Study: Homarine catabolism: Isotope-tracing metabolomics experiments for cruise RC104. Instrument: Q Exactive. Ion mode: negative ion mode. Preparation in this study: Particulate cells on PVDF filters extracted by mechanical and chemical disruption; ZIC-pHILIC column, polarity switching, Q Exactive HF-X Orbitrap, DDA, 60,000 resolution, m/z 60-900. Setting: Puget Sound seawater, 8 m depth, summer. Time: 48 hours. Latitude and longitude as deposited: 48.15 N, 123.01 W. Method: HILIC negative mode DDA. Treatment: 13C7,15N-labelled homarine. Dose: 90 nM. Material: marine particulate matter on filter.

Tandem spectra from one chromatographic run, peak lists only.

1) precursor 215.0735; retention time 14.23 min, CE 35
| MZ | Abund |
| :--- | :--- |
| 65.957 | 11 |
| 66.965 | 23 |
| 144.000 | 5 |
| 144.008 | 5 |
| 147.100 | 10 |
| 148.961 | 24 |
| 149.115 | 12 |
| 174.940 | 6 |
| 192.951 | 4 |
| 215.074 | 100 |

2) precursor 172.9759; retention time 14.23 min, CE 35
| MZ | Abund |
| :--- | :--- |
| 74.993 | 52 |
| 90.970 | 22 |
| 91.029 | 3 |
| 132.056 | 6 |
| 132.983 | 100 |
| 133.984 | 3 |
| 146.035 | 4 |
| 154.946 | 19 |
| 154.959 | 6 |
| 172.976 | 89 |

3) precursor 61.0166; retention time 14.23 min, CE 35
| MZ | Abund |
| :--- | :--- |
| 60.992 | 100 |

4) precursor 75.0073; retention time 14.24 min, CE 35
| MZ | Abund |
| :--- | :--- |
| 74.993 | 100 |

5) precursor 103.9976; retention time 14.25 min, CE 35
| MZ | Abund |
| :--- | :--- |
| 60.008 | 100 |
| 75.993 | 27 |
| 79.111 | 19 |

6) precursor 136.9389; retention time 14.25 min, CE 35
| MZ | Abund |
| :--- | :--- |
| 78.958 | 1 |
| 79.956 | 1 |
| 93.033 | 1 |
| 136.939 | 100 |

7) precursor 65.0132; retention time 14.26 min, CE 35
| MZ | Abund |
| :--- | :--- |
| 58.939 | 1 |
| 60.064 | 1 |
| 65.013 | 100 |

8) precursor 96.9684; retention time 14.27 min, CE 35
| MZ | Abund |
| :--- | :--- |
| 79.956 | 100 |

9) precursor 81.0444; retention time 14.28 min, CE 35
| MZ | Abund |
| :--- | :--- |
| 64.018 | 3 |
| 65.013 | 18 |
| 78.958 | 2 |
| 81.045 | 100 |

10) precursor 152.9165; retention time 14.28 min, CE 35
| MZ | Abund |
| :--- | :--- |
| 134.959 | 1 |
| 152.917 | 100 |

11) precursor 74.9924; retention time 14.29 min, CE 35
| MZ | Abund |
| :--- | :--- |
| 59.966 | 1 |
| 74.992 | 100 |

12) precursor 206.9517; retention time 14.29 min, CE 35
| MZ | Abund |
| :--- | :--- |
| 74.992 | 3 |
| 76.944 | 2 |
| 79.873 | 2 |
| 132.983 | 6 |
| 151.041 | 2 |
| 164.016 | 2 |
| 206.952 | 100 |

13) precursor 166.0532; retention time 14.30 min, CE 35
| MZ | Abund |
| :--- | :--- |
| 68.995 | 1 |
| 79.956 | 47 |
| 80.964 | 4 |
| 81.044 | 1 |
| 91.051 | 1 |
| 97.039 | 2 |
| 122.032 | 1 |
| 124.050 | 3 |
| 137.940 | 2 |
| 166.053 | 100 |

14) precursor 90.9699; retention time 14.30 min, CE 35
| MZ | Abund |
| :--- | :--- |
| 50.002 | 2 |
| 59.966 | 1 |
| 63.968 | 1 |
| 74.990 | 7 |
| 90.970 | 100 |

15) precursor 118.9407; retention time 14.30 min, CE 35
| MZ | Abund |
| :--- | :--- |
| 95.951 | 31 |
| 118.941 | 100 |

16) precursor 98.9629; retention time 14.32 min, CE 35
| MZ | Abund |
| :--- | :--- |
| 81.952 | 21 |
| 98.963 | 100 |

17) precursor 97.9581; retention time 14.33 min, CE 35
| MZ | Abund |
| :--- | :--- |
| 80.955 | 4 |
| 81.952 | 1 |
| 97.958 | 100 |

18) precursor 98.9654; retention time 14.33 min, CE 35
| MZ | Abund |
| :--- | :--- |
| 81.952 | 21 |
| 98.963 | 100 |

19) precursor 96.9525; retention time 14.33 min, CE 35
| MZ | Abund |
| :--- | :--- |
| 79.956 | 100 |

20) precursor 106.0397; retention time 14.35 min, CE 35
| MZ | Abund |
| :--- | :--- |
| 59.995 | 1 |
| 64.018 | 11 |
| 65.013 | 14 |
| 79.029 | 1 |
| 106.040 | 100 |

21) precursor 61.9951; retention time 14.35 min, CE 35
| MZ | Abund |
| :--- | :--- |
| 60.992 | 1 |
| 61.987 | 100 |
| 61.995 | 30 |

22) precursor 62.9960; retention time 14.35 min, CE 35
| MZ | Abund |
| :--- | :--- |
| 62.996 | 100 |

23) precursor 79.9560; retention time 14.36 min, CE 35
| MZ | Abund |
| :--- | :--- |
| 79.956 | 100 |

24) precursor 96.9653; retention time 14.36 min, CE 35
| MZ | Abund |
| :--- | :--- |
| 79.956 | 100 |

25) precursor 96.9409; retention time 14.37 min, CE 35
| MZ | Abund |
| :--- | :--- |
| 79.956 | 100 |

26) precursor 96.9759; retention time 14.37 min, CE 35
| MZ | Abund |
| :--- | :--- |
| 79.956 | 100 |

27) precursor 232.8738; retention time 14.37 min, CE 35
| MZ | Abund |
| :--- | :--- |
| 96.959 | 36 |
| 152.917 | 100 |
| 170.927 | 9 |
| 232.874 | 51 |

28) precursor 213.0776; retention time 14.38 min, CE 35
| MZ | Abund |
| :--- | :--- |
| 63.961 | 10 |
| 64.969 | 22 |
| 92.049 | 3 |
| 93.053 | 3 |
| 136.043 | 3 |
| 141.000 | 4 |
| 142.004 | 4 |
| 147.100 | 8 |
| 149.115 | 12 |
| 213.078 | 100 |

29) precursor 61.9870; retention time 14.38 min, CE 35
| MZ | Abund |
| :--- | :--- |
| 61.987 | 100 |
| 61.995 | 32 |

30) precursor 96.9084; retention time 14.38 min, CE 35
| MZ | Abund |
| :--- | :--- |
| 79.956 | 100 |

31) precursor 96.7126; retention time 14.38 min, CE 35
| MZ | Abund |
| :--- | :--- |
| 79.956 | 100 |

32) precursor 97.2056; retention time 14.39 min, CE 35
| MZ | Abund |
| :--- | :--- |
| 79.956 | 100 |

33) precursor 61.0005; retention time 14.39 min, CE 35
| MZ | Abund |
| :--- | :--- |
| 60.992 | 100 |

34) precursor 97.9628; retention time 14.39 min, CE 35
| MZ | Abund |
| :--- | :--- |
| 80.955 | 22 |
| 80.960 | 3 |
| 81.952 | 6 |
| 97.963 | 100 |

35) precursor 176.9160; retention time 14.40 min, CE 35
| MZ | Abund |
| :--- | :--- |
| 96.959 | 100 |
| 97.039 | 2 |
| 176.916 | 4 |

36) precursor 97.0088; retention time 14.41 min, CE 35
| MZ | Abund |
| :--- | :--- |
| 79.956 | 100 |

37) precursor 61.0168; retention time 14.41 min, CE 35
| MZ | Abund |
| :--- | :--- |
| 60.992 | 100 |

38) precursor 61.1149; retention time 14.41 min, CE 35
| MZ | Abund |
| :--- | :--- |
| 60.992 | 100 |

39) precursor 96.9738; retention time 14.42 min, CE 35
| MZ | Abund |
| :--- | :--- |
| 79.956 | 100 |

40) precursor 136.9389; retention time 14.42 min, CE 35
| MZ | Abund |
| :--- | :--- |
| 136.939 | 100 |

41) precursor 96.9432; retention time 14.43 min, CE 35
| MZ | Abund |
| :--- | :--- |
| 79.956 | 100 |

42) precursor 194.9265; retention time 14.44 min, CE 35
| MZ | Abund |
| :--- | :--- |
| 96.959 | 100 |

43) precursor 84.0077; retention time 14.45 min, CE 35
| MZ | Abund |
| :--- | :--- |
| 57.033 | 100 |

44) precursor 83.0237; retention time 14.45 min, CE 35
| MZ | Abund |
| :--- | :--- |
| 65.013 | 1 |
| 83.024 | 100 |

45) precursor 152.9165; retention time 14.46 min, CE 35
| MZ | Abund |
| :--- | :--- |
| 152.917 | 100 |

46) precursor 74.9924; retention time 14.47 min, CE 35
| MZ | Abund |
| :--- | :--- |
| 59.966 | 1 |
| 74.992 | 100 |

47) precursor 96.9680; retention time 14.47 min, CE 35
| MZ | Abund |
| :--- | :--- |
| 79.956 | 100 |

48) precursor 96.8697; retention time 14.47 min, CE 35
| MZ | Abund |
| :--- | :--- |
| 79.956 | 100 |

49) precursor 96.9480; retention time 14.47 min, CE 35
| MZ | Abund |
| :--- | :--- |
| 79.956 | 100 |

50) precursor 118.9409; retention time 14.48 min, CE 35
| MZ | Abund |
| :--- | :--- |
| 95.951 | 29 |
| 118.941 | 100 |

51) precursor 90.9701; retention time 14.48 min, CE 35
| MZ | Abund |
| :--- | :--- |
| 50.002 | 9 |
| 59.966 | 2 |
| 64.018 | 1 |
| 72.049 | 1 |
| 74.989 | 11 |
| 75.961 | 2 |
| 90.970 | 100 |

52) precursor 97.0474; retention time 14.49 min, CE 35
| MZ | Abund |
| :--- | :--- |
| 79.956 | 100 |

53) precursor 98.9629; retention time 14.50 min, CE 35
| MZ | Abund |
| :--- | :--- |
| 81.952 | 20 |
| 98.963 | 100 |

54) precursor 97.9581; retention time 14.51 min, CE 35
| MZ | Abund |
| :--- | :--- |
| 80.955 | 4 |
| 81.952 | 1 |
| 97.958 | 100 |

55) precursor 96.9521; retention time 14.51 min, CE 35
| MZ | Abund |
| :--- | :--- |
| 79.956 | 100 |

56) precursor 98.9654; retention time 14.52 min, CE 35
| MZ | Abund |
| :--- | :--- |
| 81.952 | 21 |
| 98.963 | 100 |

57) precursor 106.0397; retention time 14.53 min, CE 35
| MZ | Abund |
| :--- | :--- |
| 59.995 | 1 |
| 64.018 | 10 |
| 65.013 | 12 |
| 79.029 | 1 |
| 95.091 | 1 |
| 106.040 | 100 |

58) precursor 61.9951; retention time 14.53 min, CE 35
| MZ | Abund |
| :--- | :--- |
| 61.987 | 100 |
| 61.995 | 31 |

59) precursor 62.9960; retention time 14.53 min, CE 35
| MZ | Abund |
| :--- | :--- |
| 62.969 | 1 |
| 62.996 | 100 |

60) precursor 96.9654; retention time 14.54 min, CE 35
| MZ | Abund |
| :--- | :--- |
| 79.956 | 100 |

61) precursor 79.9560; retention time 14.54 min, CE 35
| MZ | Abund |
| :--- | :--- |
| 79.956 | 100 |

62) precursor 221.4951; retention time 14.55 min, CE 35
| MZ | Abund |
| :--- | :--- |
| 61.888 | 67 |
| 61.891 | 62 |
| 139.936 | 100 |
| 164.083 | 70 |
| 172.890 | 75 |

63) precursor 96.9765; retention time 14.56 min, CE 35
| MZ | Abund |
| :--- | :--- |
| 79.956 | 100 |

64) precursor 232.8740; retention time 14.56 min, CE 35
| MZ | Abund |
| :--- | :--- |
| 96.959 | 42 |
| 152.917 | 100 |
| 170.927 | 9 |
| 232.874 | 48 |

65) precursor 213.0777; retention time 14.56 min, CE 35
| MZ | Abund |
| :--- | :--- |
| 63.961 | 10 |
| 64.969 | 21 |
| 92.049 | 3 |
| 93.053 | 4 |
| 136.043 | 3 |
| 141.000 | 4 |
| 142.004 | 5 |
| 147.100 | 7 |
| 149.115 | 12 |
| 213.078 | 100 |

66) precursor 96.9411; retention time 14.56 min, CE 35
| MZ | Abund |
| :--- | :--- |
| 79.956 | 100 |

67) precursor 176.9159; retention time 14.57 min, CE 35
| MZ | Abund |
| :--- | :--- |
| 96.959 | 100 |
| 176.916 | 4 |

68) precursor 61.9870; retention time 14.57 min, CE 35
| MZ | Abund |
| :--- | :--- |
| 61.987 | 100 |
| 61.995 | 32 |

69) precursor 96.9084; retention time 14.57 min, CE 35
| MZ | Abund |
| :--- | :--- |
| 79.956 | 100 |

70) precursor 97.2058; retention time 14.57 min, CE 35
| MZ | Abund |
| :--- | :--- |
| 79.956 | 100 |

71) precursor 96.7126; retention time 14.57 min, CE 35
| MZ | Abund |
| :--- | :--- |
| 79.956 | 100 |

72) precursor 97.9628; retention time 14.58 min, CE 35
| MZ | Abund |
| :--- | :--- |
| 80.955 | 23 |
| 81.952 | 7 |
| 97.963 | 100 |

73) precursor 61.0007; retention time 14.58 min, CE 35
| MZ | Abund |
| :--- | :--- |
| 60.992 | 100 |

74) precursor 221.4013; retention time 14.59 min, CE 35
| MZ | Abund |
| :--- | :--- |
| 78.926 | 9 |
| 96.959 | 8 |
| 98.955 | 42 |
| 138.936 | 100 |
| 139.935 | 17 |
| 140.932 | 80 |
| 140.938 | 14 |
| 163.816 | 9 |
| 171.120 | 10 |
| 201.763 | 9 |

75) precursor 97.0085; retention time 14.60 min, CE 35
| MZ | Abund |
| :--- | :--- |
| 79.956 | 100 |

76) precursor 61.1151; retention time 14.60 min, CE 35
| MZ | Abund |
| :--- | :--- |
| 60.992 | 100 |

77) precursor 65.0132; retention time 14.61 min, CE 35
| MZ | Abund |
| :--- | :--- |
| 63.944 | 1 |
| 63.961 | 1 |
| 64.005 | 2 |
| 64.969 | 1 |
| 65.013 | 100 |

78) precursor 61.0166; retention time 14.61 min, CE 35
| MZ | Abund |
| :--- | :--- |
| 60.992 | 100 |

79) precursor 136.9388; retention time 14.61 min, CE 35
| MZ | Abund |
| :--- | :--- |
| 136.939 | 100 |

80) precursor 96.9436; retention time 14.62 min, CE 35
| MZ | Abund |
| :--- | :--- |
| 79.956 | 100 |

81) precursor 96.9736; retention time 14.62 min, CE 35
| MZ | Abund |
| :--- | :--- |
| 79.956 | 100 |

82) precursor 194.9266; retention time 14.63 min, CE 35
| MZ | Abund |
| :--- | :--- |
| 96.959 | 100 |

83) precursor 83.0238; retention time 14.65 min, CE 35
| MZ | Abund |
| :--- | :--- |
| 56.000 | 1 |
| 57.066 | 1 |
| 65.013 | 1 |
| 65.997 | 1 |
| 83.024 | 100 |

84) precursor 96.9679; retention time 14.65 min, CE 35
| MZ | Abund |
| :--- | :--- |
| 79.956 | 100 |

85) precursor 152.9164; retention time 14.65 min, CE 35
| MZ | Abund |
| :--- | :--- |
| 152.917 | 100 |

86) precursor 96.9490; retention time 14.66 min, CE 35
| MZ | Abund |
| :--- | :--- |
| 79.956 | 100 |

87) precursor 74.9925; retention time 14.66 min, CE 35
| MZ | Abund |
| :--- | :--- |
| 59.966 | 1 |
| 74.993 | 100 |

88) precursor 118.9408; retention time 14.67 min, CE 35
| MZ | Abund |
| :--- | :--- |
| 95.951 | 30 |
| 118.941 | 100 |

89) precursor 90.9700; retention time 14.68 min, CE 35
| MZ | Abund |
| :--- | :--- |
| 50.002 | 11 |
| 55.891 | 1 |
| 59.013 | 1 |
| 59.966 | 2 |
| 64.018 | 3 |
| 65.013 | 1 |
| 74.989 | 13 |
| 75.961 | 2 |
| 90.970 | 100 |

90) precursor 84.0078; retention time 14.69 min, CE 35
| MZ | Abund |
| :--- | :--- |
| 54.925 | 85 |
| 57.033 | 100 |
| 81.886 | 92 |

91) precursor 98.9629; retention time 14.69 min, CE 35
| MZ | Abund |
| :--- | :--- |
| 81.952 | 100 |

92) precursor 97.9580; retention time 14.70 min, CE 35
| MZ | Abund |
| :--- | :--- |
| 79.956 | 1 |
| 80.955 | 5 |
| 81.952 | 1 |
| 97.958 | 100 |

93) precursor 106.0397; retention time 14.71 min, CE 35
| MZ | Abund |
| :--- | :--- |
| 59.995 | 1 |
| 62.020 | 1 |
| 64.018 | 12 |
| 65.013 | 16 |
| 79.029 | 1 |
| 82.048 | 1 |
| 106.040 | 100 |

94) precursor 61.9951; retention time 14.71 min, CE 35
| MZ | Abund |
| :--- | :--- |
| 61.987 | 100 |
| 61.995 | 29 |

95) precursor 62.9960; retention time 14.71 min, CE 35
| MZ | Abund |
| :--- | :--- |
| 51.023 | 1 |
| 60.992 | 1 |
| 62.996 | 100 |

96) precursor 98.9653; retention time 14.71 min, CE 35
| MZ | Abund |
| :--- | :--- |
| 81.952 | 100 |

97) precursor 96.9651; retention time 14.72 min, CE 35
| MZ | Abund |
| :--- | :--- |
| 79.956 | 100 |

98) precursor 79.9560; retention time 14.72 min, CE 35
| MZ | Abund |
| :--- | :--- |
| 79.956 | 100 |

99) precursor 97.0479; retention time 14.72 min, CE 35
| MZ | Abund |
| :--- | :--- |
| 79.956 | 100 |

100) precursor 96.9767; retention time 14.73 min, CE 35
| MZ | Abund |
| :--- | :--- |
| 79.956 | 100 |
